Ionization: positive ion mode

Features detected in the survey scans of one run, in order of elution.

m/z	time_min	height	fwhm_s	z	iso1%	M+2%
303.978	1.40	1.2e1	4	-	-	-
268.968	1.40	9.1e0	6	-	-	-
123.012	1.40	6.1e0	2	-	-	-
128.031	1.40	4.1e0	3	-	-	-
269.970	1.41	2.8e1	7	-	-	-
401.954	1.42	1.9e1	5	-	-	-
303.971	1.42	1.8e1	3	-	-	-
104.053	1.42	1.8e1	4	-	-	-
501.941	1.42	5.1e0	3	-	-	-
128.954	1.43	2.6e1	18	-	-	-
113.965	1.43	2.3e1	7	-	-	-
436.965	1.43	9.1e0	4	-	-	-
151.070	1.43	6.1e0	4	-	-	-
104.113	1.45	8.1e0	6	-	-	-
601.081	1.45	6.1e0	5	-	-	-
187.022	1.47	3.0e1	5	-	-	-
443.965	1.48	1.6e1	6	-	-	-
426.013	1.48	5.4e0	6	-	-	-
323.086	1.49	3.1e1	3	-	-	-
247.128	1.49	2.9e1	3	-	-	-
683.921	1.49	2.8e1	4	-	-	-
130.053	1.50	2.6e1	3	-	-	-
441.999	1.50	2.2e1	5	-	-	-
347.989	1.50	1.9e1	4	-	-	-
104.105	1.50	8.1e0	7	-	-	-
259.965	1.50	4.1e0	5	-	-	-
229.159	1.51	3.5e1	5	-	-	-
335.951	1.51	3.3e1	4	-	-	-
263.960	1.52	2.4e1	7	-	-	-
346.125	1.52	2.1e1	3	-	-	-
588.868	1.52	7.3e0	3	-	-	-
329.930	1.52	5.1e0	5	-	-	-
291.962	1.53	2.5e1	3	-	-	-
187.943	1.53	5.9e0	2	-	-	-
202.955	1.54	1.2e1	6	-	-	-
142.964	1.55	7.1e0	5	-	-	-
153.045	1.56	1.5e1	5	-	-	-
139.997	1.56	6.1e0	4	-	-	-
130.051	1.57	3.5e1	5	-	-	-
113.968	1.57	2.7e1	10	-	-	-
299.979	1.57	6.1e0	3	-	-	-
130.967	1.59	3.0e1	7	-	-	-
256.136	1.59	1.8e1	5	-	-	-
170.085	1.62	1.2e1	5	-	-	-
330.990	1.62	4.1e0	4	-	-	-
120.062	1.62	4.1e0	9	-	-	-
256.965	1.62	2.1e1	4	-	-	-
117.022	1.62	6.2e0	5	-	-	-
185.956	1.62	6.1e0	3	-	-	-
365.103	1.62	5.1e0	3	-	-	-
326.967	1.63	2.4e1	4	-	-	-
179.061	1.63	3.0e0	6	-	-	-
145.052	1.63	3.0e0	4	-	-	-
102.088	1.64	8.3e0	5	-	-	-
187.947	1.64	6.1e0	5	-	-	-
336.943	1.64	3.0e0	5	-	-	-
127.043	1.65	1.2e1	5	-	-	-
169.980	1.65	2.4e0	3	-	-	-
524.201	1.66	7.7e0	6	-	-	-
183.967	1.66	7.1e0	5	-	-	-
186.963	1.67	1.8e1	5	-	-	-
206.015	1.67	5.1e0	6	-	-	-
129.953	1.67	3.0e0	5	-	-	-
143.960	1.69	1.7e1	4	-	-	-
305.967	1.70	1.1e1	5	-	-	-
139.963	1.70	1.1e1	5	-	-	-
241.885	1.70	6.1e0	6	-	-	-
323.090	1.71	1.5e1	3	-	-	-
112.963	1.71	6.8e0	5	-	-	-
231.965	1.72	5.1e0	4	-	-	-
166.058	1.72	1.4e1	4	-	-	-
124.043	1.72	1.1e1	3	-	-	-
376.004	1.72	2.0e0	4	-	-	-
101.022	1.73	4.1e0	7	-	-	-
121.066	1.74	1.0e1	4	-	-	-
330.071	1.75	1.8e1	5	-	-	-
645.177	1.75	7.1e0	2	-	-	-
644.178	1.76	9.1e0	4	-	-	-
169.022	1.76	5.1e0	4	-	-	-
322.591	1.77	3.3e1	8	-	-	-
161.049	1.77	4.1e0	5	-	-	-
130.054	1.78	3.5e1	8	-	-	-
538.122	1.78	1.0e1	3	-	-	-
172.067	1.78	5.1e0	3	-	-	-
451.046	1.78	3.0e0	3	-	-	-
128.035	1.80	6.1e0	3	-	-	-
643.168	1.81	2.6e1	8	-	-	-
130.971	1.82	3.4e1	6	-	-	-
696.088	1.82	9.1e0	3	-	-	-
156.966	1.83	5.1e0	5	-	-	-
102.091	1.83	1.1e1	12	-	-	-
688.114	1.83	6.1e0	3	-	-	-
102.128	1.83	5.1e0	4	-	-	-
145.009	1.85	1.1e1	4	-	-	-
205.036	1.86	3.0e1	5	-	-	-
112.958	1.86	6.1e0	5	-	-	-
130.051	1.87	3.5e1	4	-	-	-
298.572	1.87	1.8e1	5	-	-	-
159.966	1.87	1.0e1	4	-	-	-
169.017	1.87	8.1e0	5	-	-	-
130.054	1.88	3.8e1	5	-	-	-
275.565	1.88	2.4e1	2	-	-	-
409.998	1.88	6.1e0	5	-	-	-
119.050	1.89	2.9e1	4	-	-	-
217.957	1.89	3.2e1	5	-	-	-
322.088	1.89	2.2e1	3	-	-	-
248.979	1.91	4.2e0	4	-	-	-
169.013	1.92	3.1e1	3	-	-	-
112.022	1.92	5.1e0	4	-	-	-
113.027	1.92	4.1e0	4	-	-	-
170.044	1.93	3.3e1	2	-	-	-
123.009	1.93	5.1e0	5	-	-	-
334.958	1.93	3.0e0	3	-	-	-
298.077	1.93	2.0e0	4	-	-	-
117.930	1.94	8.2e0	2	-	-	-
112.962	1.94	6.1e0	3	-	-	-
187.969	1.94	5.1e0	4	-	-	-
145.924	1.95	1.0e1	4	-	-	-
182.086	1.97	7.1e0	3	-	-	-
247.126	1.98	1.7e1	4	-	-	-
145.052	1.99	5.1e0	4	-	-	-
142.963	2.00	9.2e0	4	-	-	-
113.963	2.01	3.7e1	6	-	-	-
186.961	2.01	2.4e1	2	-	-	-
241.156	2.01	2.0e1	4	-	-	-
158.007	2.03	1.0e1	3	-	-	-
129.052	2.03	5.5e0	4	-	-	-
130.046	2.03	4.1e0	7	-	-	-
258.149	2.04	1.5e1	4	-	-	-
258.894	2.05	5.1e0	5	-	-	-
130.059	2.07	5.1e0	3	-	-	-
113.030	2.07	4.1e0	4	-	-	-
303.168	2.08	3.0e0	3	-	-	-
145.931	2.09	1.3e1	4	-	-	-
241.881	2.09	1.0e1	4	-	-	-
182.980	2.10	1.4e1	3	-	-	-
195.911	2.10	4.1e0	3	-	-	-
163.950	2.11	4.1e0	6	-	-	-
386.991	2.12	2.0e0	3	-	-	-
117.936	2.13	7.1e0	4	-	-	-
102.013	2.13	6.1e0	3	-	-	-
258.885	2.14	7.1e0	3	-	-	-
114.975	2.16	1.6e1	3	-	-	-
111.977	2.16	1.1e1	5	-	-	-
366.992	2.17	2.0e0	5	-	-	-
242.887	2.17	2.0e0	4	-	-	-
159.960	2.18	8.1e0	4	-	-	-
130.052	2.18	5.1e0	5	-	-	-
149.952	2.19	6.1e0	3	-	-	-
156.968	2.19	5.9e0	3	-	-	-
159.960	2.20	8.1e0	4	-	-	-
100.510	2.20	6.1e0	10	-	-	-
130.011	2.20	5.1e0	5	-	-	-
125.965	2.20	4.9e0	3	-	-	-
139.021	2.20	4.1e0	4	-	-	-
137.970	2.20	3.0e0	4	-	-	-
145.930	2.21	2.1e1	5	-	-	-
175.086	2.21	3.0e0	3	-	-	-
102.100	2.23	6.1e0	3	-	-	-
111.016	2.24	1.3e1	4	-	-	-
171.999	2.24	6.1e0	5	-	-	-
112.013	2.26	5.2e0	4	-	-	-
101.048	2.26	3.0e0	7	-	-	-
100.016	2.27	2.0e0	8	-	-	-
128.958	2.27	3.7e1	4	-	-	-
120.089	2.27	5.1e0	5	-	-	-
391.310	2.27	2.0e0	4	-	-	-
241.884	2.28	7.1e0	3	-	-	-
139.987	2.29	7.5e0	3	-	-	-
979.439	2.29	2.0e0	5	-	-	-
143.962	2.30	1.7e1	5	-	-	-
261.909	2.30	2.0e0	6	-	-	-
102.093	2.31	1.3e1	6	-	-	-
141.059	2.31	1.0e1	3	-	-	-
111.985	2.32	1.0e1	5	-	-	-
142.963	2.32	7.1e0	4	-	-	-
182.987	2.33	1.1e1	5	-	-	-
163.939	2.33	3.0e0	4	-	-	-
186.962	2.35	3.0e1	7	-	-	-
100.512	2.35	9.1e0	7	-	-	-
179.047	2.36	1.9e1	5	-	-	-
115.966	2.37	1.3e1	16	-	-	-
179.055	2.38	1.8e1	4	-	-	-
143.957	2.38	1.2e1	3	-	-	-
275.114	2.39	7.1e0	4	-	-	-
111.022	2.40	2.4e1	20	-	-	-
130.000	2.40	5.1e0	4	-	-	-
112.961	2.41	1.1e1	6	-	-	-
124.951	2.43	3.7e0	4	-	-	-
155.002	2.44	1.1e1	4	-	-	-
215.144	2.44	9.1e0	8	-	-	-
169.987	2.44	8.1e0	4	-	-	-
186.958	2.44	3.2e1	8	-	-	-
157.050	2.44	9.1e0	3	-	-	-
241.885	2.44	8.8e0	5	-	-	-
169.051	2.45	2.5e1	3	-	-	-
110.021	2.45	9.0e0	11	-	-	-
127.970	2.45	2.0e0	3	-	-	-
112.023	2.47	8.1e0	5	-	-	-
208.942	2.49	5.1e0	6	-	-	-
102.093	2.49	9.0e0	4	-	-	-
185.998	2.52	5.1e0	6	-	-	-
161.959	2.53	5.1e0	5	-	-	-
202.961	2.53	5.1e0	3	-	-	-
131.051	2.55	2.6e1	4	-	-	-
100.508	2.57	1.2e1	8	-	-	-
102.093	2.57	8.1e0	3	-	-	-
165.987	2.57	4.1e0	3	-	-	-
111.520	2.57	4.1e0	3	-	-	-
135.064	2.58	5.2e0	2	-	-	-
262.852	2.58	2.0e0	4	-	-	-
179.063	2.59	1.6e1	4	-	-	-
143.963	2.59	1.2e1	9	-	-	-
172.001	2.60	1.0e1	6	-	-	-
169.018	2.60	4.8e0	4	-	-	-
114.976	2.60	1.3e1	4	-	-	-
104.107	2.60	2.0e0	5	-	-	-
338.104	2.61	1.8e1	5	-	-	-
195.919	2.61	7.1e0	2	-	-	-
100.512	2.64	9.1e0	6	-	-	-
108.964	2.64	3.1e0	6	-	-	-
142.963	2.65	5.2e0	4	-	-	-
117.932	2.66	9.1e0	7	-	-	-
201.128	2.66	3.0e0	4	-	-	-
154.991	2.68	1.6e1	3	-	-	-
117.961	2.68	9.1e0	4	-	-	-
202.953	2.68	8.0e0	4	-	-	-
171.155	2.68	3.0e0	4	-	-	-
186.955	2.71	3.0e1	5	-	-	-
158.007	2.71	1.2e1	3	-	-	-
422.164	2.71	2.4e1	3	-	-	-
139.985	2.71	4.1e0	4	-	-	-
223.987	2.73	3.0e0	7	-	-	-
186.962	2.74	3.3e1	6	-	-	-
199.992	2.74	4.1e0	3	-	-	-
177.041	2.74	3.0e0	6	-	-	-
110.014	2.76	1.0e1	5	-	-	-
171.029	2.76	4.1e0	3	-	-	-
179.071	2.76	3.0e0	5	-	-	-
149.958	2.77	6.6e0	9	-	-	-
172.001	2.77	1.0e1	5	-	-	-
112.959	2.78	1.1e1	7	-	-	-
158.000	2.79	1.5e1	3	-	-	-
156.067	2.81	5.1e0	3	-	-	-
139.019	2.82	3.0e0	4	-	-	-
100.510	2.84	1.0e1	8	-	-	-
103.041	2.85	1.0e1	7	-	-	-
259.053	2.86	2.7e1	4	-	-	-
169.975	2.86	1.3e1	3	-	-	-
117.962	2.86	7.1e0	5	-	-	-
186.957	2.87	3.2e1	5	-	-	-
189.122	2.87	1.0e1	3	-	-	-
159.966	2.89	1.7e1	6	-	-	-
425.207	2.89	2.0e0	4	-	-	-
145.929	2.90	1.6e1	4	-	-	-
114.970	2.90	1.3e1	3	-	-	-
111.020	2.91	2.5e1	22	-	-	-
158.004	2.91	1.5e1	3	-	-	-
363.149	2.91	5.1e0	3	-	-	-
153.954	2.91	2.0e0	4	-	-	-
100.508	2.93	9.1e0	3	-	-	-
144.080	2.93	2.0e0	6	-	-	-
243.135	2.93	1.5e1	3	-	-	-
131.974	2.95	4.1e0	8	-	-	-
182.990	2.96	8.1e0	5	-	-	-
229.161	2.97	1.1e1	5	-	-	-
112.017	2.97	1.1e1	4	-	-	-
156.967	2.97	7.1e0	8	-	-	-
111.520	2.97	6.1e0	3	-	-	-
112.519	2.97	3.0e0	3	-	-	-
143.962	2.98	9.1e0	10	-	-	-
117.935	2.98	7.1e0	3	-	-	-
224.006	2.98	3.0e0	5	-	-	-
234.041	2.99	2.0e0	4	-	-	-
154.998	3.00	1.4e1	5	-	-	-
171.993	3.00	1.3e1	5	-	-	-
111.988	3.01	1.9e1	5	-	-	-
208.938	3.01	4.1e0	6	-	-	-
110.019	3.03	1.1e1	11	-	-	-
143.966	3.03	7.3e0	3	-	-	-
145.931	3.04	1.2e1	4	-	-	-
176.976	3.04	2.0e0	3	-	-	-
186.960	3.05	3.7e1	10	-	-	-
149.026	3.07	3.0e0	4	-	-	-
435.180	3.08	4.1e0	5	-	-	-
231.175	3.09	2.0e1	3	-	-	-
114.971	3.09	1.2e1	4	-	-	-
117.938	3.10	8.1e0	14	-	-	-
112.959	3.12	1.1e1	3	-	-	-
110.022	3.12	1.0e1	8	-	-	-
267.891	3.12	2.0e0	5	-	-	-
160.957	3.12	2.0e0	5	-	-	-
102.013	3.13	6.1e0	3	-	-	-
154.987	3.15	1.5e1	7	-	-	-
116.073	3.15	1.1e1	5	-	-	-
157.036	3.15	3.0e0	4	-	-	-
115.965	3.17	1.0e1	3	-	-	-
186.958	3.18	3.2e1	9	-	-	-
155.002	3.20	2.0e1	6	-	-	-
303.154	3.20	8.1e0	3	-	-	-
459.243	3.20	2.0e0	4	-	-	-
192.067	3.20	1.6e1	2	-	-	-
112.016	3.21	1.4e1	3	-	-	-
249.076	3.22	2.1e1	3	-	-	-
100.020	3.22	2.3e0	5	-	-	-
177.055	3.23	9.1e0	3	-	-	-
237.137	3.24	1.4e1	4	-	-	-
110.018	3.24	1.4e1	9	-	-	-
599.170	3.24	1.3e1	3	-	-	-
267.138	3.24	8.1e0	3	-	-	-
112.960	3.25	1.5e1	7	-	-	-
166.081	3.25	5.7e0	3	-	-	-
438.132	3.25	3.0e0	3	-	-	-
100.511	3.26	8.1e0	6	-	-	-
236.944	3.26	7.2e0	6	-	-	-
318.158	3.26	2.0e0	4	-	-	-
114.970	3.26	1.2e1	7	-	-	-
158.003	3.27	1.5e1	5	-	-	-
371.980	3.27	3.0e0	4	-	-	-
159.969	3.29	1.2e1	4	-	-	-
111.985	3.29	9.1e0	3	-	-	-
431.256	3.30	3.0e0	2	-	-	-
155.005	3.31	1.0e1	5	-	-	-
100.018	3.31	4.1e0	5	-	-	-
127.039	3.31	3.0e0	7	-	-	-
102.019	3.31	5.1e0	5	-	-	-
229.054	3.31	2.0e0	4	-	-	-
635.115	3.33	3.0e0	4	-	-	-
145.934	3.34	1.4e1	6	-	-	-
102.091	3.34	1.2e1	3	-	-	-
143.044	3.34	3.0e0	5	-	-	-
154.992	3.35	1.8e1	5	-	-	-
112.960	3.36	1.1e1	4	-	-	-
100.512	3.36	1.0e1	4	-	-	-
115.964	3.37	1.6e1	8	-	-	-
111.985	3.37	1.4e1	5	-	-	-
144.962	3.37	2.0e0	4	-	-	-
378.078	3.38	7.1e0	3	-	-	-
346.229	3.38	5.1e0	4	-	-	-
435.207	3.38	2.0e0	7	-	-	-
100.011	3.40	5.1e0	6	-	-	-
171.155	3.40	2.0e0	5	-	-	-
599.176	3.41	1.8e1	4	-	-	-
100.508	3.42	1.0e1	5	-	-	-
184.986	3.42	8.1e0	6	-	-	-
139.968	3.42	8.1e0	4	-	-	-
102.089	3.42	6.1e0	4	-	-	-
241.884	3.42	1.1e1	5	-	-	-
114.968	3.42	8.1e0	5	-	-	-
259.113	3.43	1.2e1	8	-	-	-
111.520	3.44	4.1e0	12	-	-	-
142.977	3.45	1.0e1	4	-	-	-
129.951	3.45	5.1e0	10	-	-	-
158.003	3.46	1.3e1	6	-	-	-
171.992	3.46	1.1e1	8	-	-	-
159.972	3.47	1.2e1	6	-	-	-
787.245	3.48	2.3e1	4	-	-	-
169.977	3.48	1.2e1	8	-	-	-
111.987	3.48	2.1e1	6	-	-	-
185.997	3.48	5.1e0	6	-	-	-
120.045	3.48	3.5e0	3	-	-	-
110.016	3.51	1.1e1	7	-	-	-
110.520	3.52	2.0e0	3	-	-	-
115.970	3.53	1.5e1	5	-	-	-
154.995	3.53	1.4e1	7	-	-	-
114.970	3.54	1.4e1	4	-	-	-
169.975	3.55	1.0e1	11	-	-	-
116.972	3.55	4.1e0	5	-	-	-
241.892	3.56	8.1e0	7	-	-	-
546.104	3.56	2.0e0	3	-	-	-
117.936	3.59	5.4e0	4	-	-	-
683.096	3.59	1.9e1	4	-	-	-
635.568	3.59	7.1e0	4	-	-	-
107.077	3.59	3.0e0	6	-	-	-
130.008	3.60	9.1e0	4	-	-	-
678.137	3.60	3.0e0	5	-	-	-
693.080	3.61	1.6e1	4	-	-	-
457.131	3.61	8.1e0	4	-	-	-
111.988	3.62	1.2e1	4	-	-	-
102.102	3.62	7.1e0	6	-	-	-
156.970	3.63	8.1e0	10	-	-	-
358.192	3.64	4.1e0	3	-	-	-
112.019	3.65	1.7e1	13	-	-	-
437.182	3.65	1.5e1	6	-	-	-
115.966	3.65	1.2e1	8	-	-	-
520.026	3.66	7.1e0	4	-	-	-
125.952	3.66	2.0e0	4	-	-	-
101.505	3.67	4.1e0	3	-	-	-
109.516	3.68	3.0e0	2	-	-	-
186.961	3.70	3.6e1	3	-	-	-
171.994	3.70	1.1e1	4	-	-	-
102.016	3.70	6.1e0	4	-	-	-
100.007	3.71	3.0e0	5	-	-	-
129.958	3.72	4.1e0	4	-	-	-
102.090	3.73	1.2e1	6	-	-	-
111.523	3.73	4.1e0	6	-	-	-
143.035	3.74	3.0e0	3	-	-	-
112.016	3.75	1.9e1	4	-	-	-
184.989	3.75	8.2e0	4	-	-	-
129.039	3.75	3.0e0	4	-	-	-
